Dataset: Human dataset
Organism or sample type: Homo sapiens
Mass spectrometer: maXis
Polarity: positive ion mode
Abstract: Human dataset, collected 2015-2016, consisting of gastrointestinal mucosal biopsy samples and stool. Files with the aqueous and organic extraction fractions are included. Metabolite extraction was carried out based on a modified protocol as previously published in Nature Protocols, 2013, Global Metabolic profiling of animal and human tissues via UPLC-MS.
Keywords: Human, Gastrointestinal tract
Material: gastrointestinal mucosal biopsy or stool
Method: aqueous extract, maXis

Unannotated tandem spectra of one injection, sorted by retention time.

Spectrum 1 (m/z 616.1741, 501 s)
{"masses": [104.101,127.049,166.091,191.771,254.920,283.997,298.126,301.000,333.388,337.268,439.264,478.003,498.160,557.160,558.162,588.592,614.185,616.173],
 "heights": [5,5,6,5,5,6,6,8,6,5,5,5,6,43,23,5,14,100]}

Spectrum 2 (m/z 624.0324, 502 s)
{"masses": [393.968,413.974,455.986,475.992,477.988,540.005,558.014,622.029],
 "heights": [4,2,2,3,5,12,5,100]}

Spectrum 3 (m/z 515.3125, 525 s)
{"masses": [104.107,136.930,146.982,184.071,239.235,240.102,278.929,308.002,313.272,364.983,431.193,449.193,459.246,460.251,478.328,479.258,479.334,485.777],
 "heights": [44,9,17,10,6,5,4,4,23,4,5,6,100,9,15,5,4,5]}

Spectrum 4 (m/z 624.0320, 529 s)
{"masses": [393.971,413.975,415.972,455.986,475.991,477.987,540.005,541.007,558.015,622.028,624.031],
 "heights": [3,2,2,3,3,5,13,2,4,100,2]}

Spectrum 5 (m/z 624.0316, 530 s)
{"masses": [331.952,393.969,455.985,475.993,477.987,540.005,541.007,558.015,622.028,624.034],
 "heights": [2,3,3,3,5,12,3,4,100,2]}

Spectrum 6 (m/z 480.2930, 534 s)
{"masses": [98.979,104.104,121.097,124.996,135.113,155.005,166.056,181.019,184.067,216.056,240.091,247.233,265.243,308.283,309.288,339.278,340.282,341.282],
 "heights": [3,10,3,8,3,6,4,4,16,3,4,3,4,23,5,100,28,4]}

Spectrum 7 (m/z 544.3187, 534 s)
{"masses": [104.103,105.108,124.994,146.977,162.943,163.106,184.066,185.072,203.002,335.043,339.278,340.280,441.218,485.246,486.249,487.249,504.339,544.315],
 "heights": [31,4,5,17,3,4,35,3,3,3,15,3,7,100,25,10,4,11]}

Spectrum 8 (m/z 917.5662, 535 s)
{"masses": [110.070,120.077,129.096,136.073,184.068,212.093,227.092,258.099,266.274,339.280,340.277,438.281,439.290,462.276,480.292,480.324,481.299,522.338],
 "heights": [18,36,26,35,21,21,23,27,30,100,30,25,24,33,44,76,19,34]}

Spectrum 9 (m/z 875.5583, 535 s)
{"masses": [104.103,120.074,129.100,136.074,143.075,166.061,169.126,185.128,201.114,229.114,266.274,364.247,420.273,438.283,480.317,522.336,541.301,544.318],
 "heights": [47,62,59,51,28,37,29,34,30,29,55,53,28,100,29,36,28,35]}

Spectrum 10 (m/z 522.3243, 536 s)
{"masses": [104.101,124.992,166.052,184.063,185.065,258.093,339.267,504.312,522.324],
 "heights": [19,6,2,100,6,2,4,4,17]}

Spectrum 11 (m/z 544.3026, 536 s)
{"masses": [104.101,105.105,124.993,146.972,176.982,184.061,339.267,340.271,441.209,485.233,486.237,487.239,504.315,544.302],
 "heights": [26,3,3,24,3,14,23,7,3,100,26,5,4,19]}

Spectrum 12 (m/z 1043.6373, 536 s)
{"masses": [104.101,129.095,136.066,184.061,185.062,504.310,505.315,522.322,523.324,524.328,625.403,1043.637],
 "heights": [14,2,2,26,2,7,2,100,34,5,2,15]}

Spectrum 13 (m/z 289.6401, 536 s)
{"masses": [104.101,124.992,140.972,180.069,181.013,182.085,184.061,196.918,198.100,199.926,206.913,214.925,223.983,237.975,240.085,252.939,255.987,258.996],
 "heights": [25,45,19,18,37,24,100,23,28,21,26,35,19,33,29,32,59,24]}

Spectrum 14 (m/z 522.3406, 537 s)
{"masses": [104.104,124.996,166.057,184.068,185.070,258.102,339.279,504.328,522.338],
 "heights": [19,6,2,100,5,3,4,4,16]}

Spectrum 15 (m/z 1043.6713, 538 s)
{"masses": [104.103,120.076,129.096,136.071,138.047,184.067,185.070,231.092,424.156,504.329,522.337,523.341,524.343,544.321,1043.674],
 "heights": [18,3,3,2,2,22,3,2,2,5,100,20,9,3,9]}

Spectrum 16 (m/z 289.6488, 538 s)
{"masses": [124.997,153.016,166.057,181.078,183.098,184.069,188.913,193.022,196.924,197.096,198.106,199.930,208.922,214.935,223.987,237.984,255.997,283.999],
 "heights": [68,22,42,24,36,90,21,23,60,28,23,26,22,44,29,100,64,23]}

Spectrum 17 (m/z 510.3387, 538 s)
{"masses": [98.979,104.103,124.114,124.997,155.004,166.058,179.965,184.068,185.070,258.104,327.277,335.170,337.262,338.268,415.186,419.726,492.329,510.339],
 "heights": [8,13,3,4,4,4,3,100,10,7,4,4,17,7,3,3,7,16]}

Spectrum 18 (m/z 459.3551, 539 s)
{"masses": [100.076,152.058,176.994,197.085,198.897,209.969,211.132,214.076,226.933,229.082,329.939,354.154,354.955,355.229,411.787,412.142,417.239,459.352],
 "heights": [8,8,7,8,11,8,7,8,7,8,7,11,9,8,8,10,13,100]}

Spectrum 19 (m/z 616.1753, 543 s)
{"masses": [111.073,163.042,179.936,225.089,293.208,313.150,335.133,353.182,353.941,410.887,488.331,532.791,539.142,539.995,557.164,558.162,614.200,616.176],
 "heights": [11,11,12,12,12,15,11,12,11,12,11,12,11,11,42,22,16,100]}

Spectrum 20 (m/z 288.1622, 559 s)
{"masses": [105.983,161.991,162.074,168.081,180.080,181.012,181.083,182.096,183.102,184.071,195.943,198.114,198.911,199.117,199.864,207.030,215.950,288.162],
 "heights": [5,6,6,6,100,6,23,8,18,5,8,13,6,10,11,6,5,35]}

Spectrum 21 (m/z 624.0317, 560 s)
{"masses": [331.952,393.970,413.976,415.971,455.986,475.993,477.987,540.005,558.016,622.029,624.031],
 "heights": [2,4,3,2,3,3,7,16,4,100,2]}

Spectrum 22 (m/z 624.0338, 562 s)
{"masses": [331.953,393.970,413.976,455.985,475.992,477.988,540.005,558.015,622.029,624.033],
 "heights": [2,4,2,3,2,5,12,4,100,2]}

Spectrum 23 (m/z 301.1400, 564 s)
{"masses": [104.107,118.922,118.999,121.013,122.014,136.930,137.007,153.003,154.939,171.013,172.954,184.949,189.025,196.073,218.811,221.100,237.100,301.144],
 "heights": [9,10,14,100,20,39,35,21,16,23,9,8,10,11,8,19,8,11]}

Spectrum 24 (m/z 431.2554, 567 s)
{"masses": [72.018,113.001,115.965,123.115,149.019,169.025,170.030,182.004,240.107,248.767,252.891,254.950,259.016,301.093,301.146,341.310,349.855,431.251],
 "heights": [14,54,13,12,22,100,12,12,12,12,11,12,11,12,13,11,12,16]}

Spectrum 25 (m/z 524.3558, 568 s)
{"masses": [104.104,124.996,184.068,185.071,258.103,341.294,342.298,506.344,524.355],
 "heights": [15,5,100,5,3,6,2,5,11]}

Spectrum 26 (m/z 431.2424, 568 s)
{"masses": [95.100,102.088,105.029,112.996,129.072,133.096,149.021,155.188,163.165,169.020,184.067,186.037,198.928,224.001,250.842,257.877,314.030,429.296],
 "heights": [12,10,17,33,10,10,11,11,10,100,30,10,10,10,10,11,10,13]}

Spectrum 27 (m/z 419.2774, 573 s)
{"masses": [100.966,136.930,138.061,142.065,151.039,171.063,184.074,187.073,214.984,253.184,264.973,293.135,308.152,323.893,343.396,347.912,371.801,419.279],
 "heights": [4,7,6,5,5,6,6,5,4,4,5,8,4,4,5,6,4,100]}

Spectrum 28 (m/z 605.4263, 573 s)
{"masses": [132.936,133.086,134.088,155.098,160.053,161.131,175.157,177.117,221.143,234.121,305.152,307.265,393.221,475.256,491.257,549.545,569.324,605.429],
 "heights": [6,11,7,6,7,8,10,9,8,6,6,11,8,7,13,6,10,100]}

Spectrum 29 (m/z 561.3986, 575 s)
{"masses": [95.088,107.873,124.079,131.081,145.098,146.094,147.049,173.019,177.116,188.107,192.961,215.100,294.320,344.158,395.310,420.165,478.005,561.399],
 "heights": [4,4,4,4,5,4,4,4,8,4,4,4,5,4,4,4,4,100]}

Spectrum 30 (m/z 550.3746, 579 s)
{"masses": [104.106,105.108,124.997,166.061,168.106,184.069,185.072,186.082,227.944,258.107,285.945,367.311,532.360,550.373],
 "heights": [16,2,4,3,3,100,6,3,2,3,2,4,5,12]}

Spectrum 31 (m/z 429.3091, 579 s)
{"masses": [80.063,104.105,112.998,124.994,130.975,152.051,169.020,182.067,189.132,192.055,210.969,212.157,285.769,337.184,340.217,347.165,355.136,429.308],
 "heights": [3,3,7,3,3,3,11,3,3,3,3,3,3,3,4,3,3,100]}

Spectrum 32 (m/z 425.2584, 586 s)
{"masses": [94.989,95.085,112.998,137.129,139.145,169.023,170.028,171.026,184.082,187.035,188.035,222.221,239.233,257.242,258.243,313.268,314.271,339.212],
 "heights": [2,3,73,3,2,97,6,2,2,17,3,2,5,8,3,100,27,3]}

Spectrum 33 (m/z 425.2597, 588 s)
{"masses": [94.990,95.086,109.100,112.998,123.115,137.133,145.118,169.023,170.029,171.030,187.033,239.234,240.236,257.243,313.270,314.273],
 "heights": [3,3,4,58,3,2,2,85,2,2,13,7,2,2,100,21]}

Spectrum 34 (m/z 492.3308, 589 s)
{"masses": [145.027,155.007,169.021,169.124,171.027,178.091,183.059,183.931,186.961,227.046,238.064,319.336,320.320,321.107,321.330,337.194,338.330,474.325],
 "heights": [12,11,12,12,11,11,13,11,12,13,12,12,100,12,24,16,48,12]}

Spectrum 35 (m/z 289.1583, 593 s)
{"masses": [106.062,167.067,168.074,180.073,182.091,183.096,184.099,197.100,198.107,199.111,289.156],
 "heights": [5,5,3,7,10,9,2,26,100,12,15]}

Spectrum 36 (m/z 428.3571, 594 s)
{"masses": [77.986,95.084,96.084,112.995,124.120,144.097,163.911,165.083,169.018,170.025,187.028,258.241,313.262,314.264,315.268,369.285,420.991,428.354],
 "heights": [11,22,11,61,19,16,12,81,73,18,15,25,29,93,22,14,12,100]}

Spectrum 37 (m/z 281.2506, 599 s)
{"masses": [107.087,121.033,136.931,149.026,150.029,168.925,169.930,170.920,174.902,187.937,189.934,189.976,190.874,196.926,202.940,202.989,207.947,211.930],
 "heights": [15,14,11,100,9,8,12,10,19,14,10,9,8,12,11,8,11,8]}

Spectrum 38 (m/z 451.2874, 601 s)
{"masses": [95.087,107.086,109.104,111.118,113.001,121.102,135.117,139.114,149.134,163.150,169.029,170.032,187.039,247.243,265.254,339.294,340.297,341.299],
 "heights": [4,4,4,3,58,3,5,3,3,2,100,4,9,4,5,97,22,4]}

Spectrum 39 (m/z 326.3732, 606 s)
{"masses": [53.071,110.108,117.958,184.203,186.220,187.226,213.029,234.822,242.948,245.885,252.853,262.937,263.895,282.144,286.848,299.346,324.749,326.373],
 "heights": [2,2,2,3,25,3,2,2,2,2,2,2,3,2,2,2,2,100]}

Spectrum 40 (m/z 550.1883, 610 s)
{"masses": [184.069,199.907,202.936,209.934,211.914,212.919,227.943,229.924,230.930,239.943,245.956,247.932,252.077,255.941,257.952,273.946,285.948,286.951],
 "heights": [20,26,25,31,63,26,41,64,32,31,17,35,20,23,18,20,100,26]}

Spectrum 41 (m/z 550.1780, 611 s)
{"masses": [104.106,184.067,184.920,202.932,209.927,211.909,212.915,227.941,229.918,229.949,230.924,239.939,245.947,247.927,252.068,257.951,285.945,334.166],
 "heights": [24,28,15,21,18,46,18,43,45,15,24,31,20,35,16,23,100,25]}

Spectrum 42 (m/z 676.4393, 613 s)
{"masses": [124.078,131.067,133.084,143.064,144.073,155.099,168.103,177.112,184.069,185.071,192.099,267.126,311.289,321.228,376.301,401.204,421.232,459.316],
 "heights": [9,9,30,13,12,10,16,23,100,10,10,9,48,9,9,9,10,10]}

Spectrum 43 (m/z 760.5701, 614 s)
{"masses": [129.100,133.085,136.072,144.075,159.102,184.070,185.075,188.097,199.106,211.102,222.153,252.152,254.135,309.270,311.288,312.293,437.229,525.276],
 "heights": [4,8,4,6,5,100,9,9,5,5,4,6,8,5,28,21,4,7]}

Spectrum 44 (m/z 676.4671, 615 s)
{"masses": [124.086,133.091,146.098,166.095,173.116,177.114,184.077,185.079,188.099,189.049,232.137,270.165,311.296,312.302,324.702,334.878,519.162,676.463],
 "heights": [17,14,10,10,10,13,100,21,10,12,12,9,34,10,11,10,12,11]}

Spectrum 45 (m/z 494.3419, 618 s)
{"masses": [112.996,124.935,151.985,184.068,193.114,254.919,322.335,322.392,323.337,324.345,339.279,340.345,341.346,369.283,410.754,413.310,463.204,477.333],
 "heights": [13,10,9,12,10,9,100,11,41,9,23,35,17,15,9,18,14,10]}

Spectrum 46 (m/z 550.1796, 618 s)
{"masses": [99.860,184.926,188.914,202.931,209.932,211.908,212.920,229.918,239.941,240.944,247.928,285.943,297.980,334.153,340.079,341.940,441.319,448.211],
 "heights": [16,19,19,21,21,72,15,71,19,15,35,100,15,15,15,16,15,17]}

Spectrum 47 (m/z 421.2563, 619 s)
{"masses": [98.980,112.995,113.998,124.992,135.077,138.958,155.005,156.018,161.127,168.986,169.020,170.986,173.123,184.881,198.992,257.244,313.261,346.095],
 "heights": [27,97,16,16,16,15,21,16,19,18,100,15,16,18,17,16,25,16]}

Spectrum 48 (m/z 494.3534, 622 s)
{"masses": [98.982,113.000,124.017,155.009,156.961,169.024,184.069,212.982,322.342,322.394,323.346,324.349,340.354,341.355,420.317,421.319,476.338,494.352],
 "heights": [5,7,4,9,4,3,7,3,100,3,29,4,23,9,6,3,11,8]}

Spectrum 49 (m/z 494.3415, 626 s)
{"masses": [110.099,156.005,168.956,169.020,188.037,194.939,198.044,204.008,209.867,322.333,323.338,324.343,340.344,341.342,413.309,420.303,491.277,494.346],
 "heights": [7,7,6,11,6,6,6,6,7,100,19,8,51,8,12,12,7,7]}

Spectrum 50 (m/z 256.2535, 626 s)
{"masses": [96.993,115.958,119.950,133.095,136.929,141.978,175.887,176.862,176.911,184.167,189.858,192.865,207.869,207.886,225.880,228.884,234.895,256.253],
 "heights": [12,15,10,12,10,11,10,11,10,14,16,12,14,12,13,15,10,100]}

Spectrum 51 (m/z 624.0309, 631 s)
{"masses": [331.953,393.968,413.976,415.972,455.987,475.993,477.988,540.005,558.015,622.029,624.031],
 "heights": [2,4,3,2,3,3,7,14,5,100,3]}

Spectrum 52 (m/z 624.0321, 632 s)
{"masses": [331.954,393.969,415.971,455.987,475.992,477.988,540.004,541.008,558.016,622.029,624.032],
 "heights": [2,3,2,3,3,6,13,2,5,100,2]}

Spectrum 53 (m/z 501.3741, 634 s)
{"masses": [133.102,137.896,155.993,156.964,156.995,169.029,175.140,178.006,186.048,187.036,194.920,201.132,218.097,315.188,341.309,462.746,471.238,501.374],
 "heights": [4,5,6,5,6,5,4,4,5,5,4,5,5,6,9,5,4,100]}

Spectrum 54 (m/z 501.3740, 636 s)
{"masses": [105.068,115.965,133.956,136.060,144.075,145.095,159.117,177.129,195.036,198.961,225.089,226.936,235.077,249.962,254.163,321.088,330.990,501.374],
 "heights": [6,7,7,11,7,8,6,7,7,7,7,6,7,7,9,7,6,100]}

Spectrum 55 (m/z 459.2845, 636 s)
{"masses": [109.100,112.997,133.099,136.063,169.023,170.006,191.006,197.062,244.024,298.978,316.852,363.286,363.344,365.302,454.941,457.266,457.348,459.288],
 "heights": [7,11,7,10,9,9,8,6,6,6,6,10,6,12,7,35,100,20]}

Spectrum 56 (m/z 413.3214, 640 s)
{"masses": [112.997,113.974,114.008,133.067,137.010,151.072,155.983,166.100,169.062,176.994,184.123,211.080,240.919,240.966,257.115,348.825,382.280,413.322],
 "heights": [17,5,5,5,4,4,5,5,6,8,5,5,5,5,5,5,5,100]}

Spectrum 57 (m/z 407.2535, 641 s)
{"masses": [93.068,98.985,112.999,139.016,162.105,169.026,171.033,174.911,184.071,188.014,198.046,200.026,206.039,221.146,242.944,274.816,329.198,339.210],
 "heights": [11,11,100,12,10,86,9,9,16,11,9,9,9,9,9,9,12,9]}

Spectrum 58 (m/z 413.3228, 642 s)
{"masses": [113.002,132.993,133.070,155.017,165.105,175.137,185.008,187.009,198.041,203.026,204.089,222.950,242.848,243.844,288.064,299.907,325.061,413.324],
 "heights": [14,8,7,10,7,12,11,8,9,8,8,8,8,8,8,7,7,100]}

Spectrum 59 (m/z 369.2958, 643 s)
{"masses": [75.103,118.977,142.022,151.968,163.113,166.005,170.003,172.117,173.005,174.995,178.107,210.030,213.873,256.065,308.140,328.230,329.199,369.297],
 "heights": [8,9,8,10,8,9,20,8,8,9,10,11,14,8,8,12,9,100]}

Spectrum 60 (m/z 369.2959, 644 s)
{"masses": [113.981,115.956,128.990,133.970,142.003,142.998,152.009,153.030,162.910,169.059,173.008,196.020,197.054,261.835,288.007,327.225,355.270,369.297],
 "heights": [9,9,9,10,9,9,10,11,11,12,9,11,9,10,9,28,9,100]}
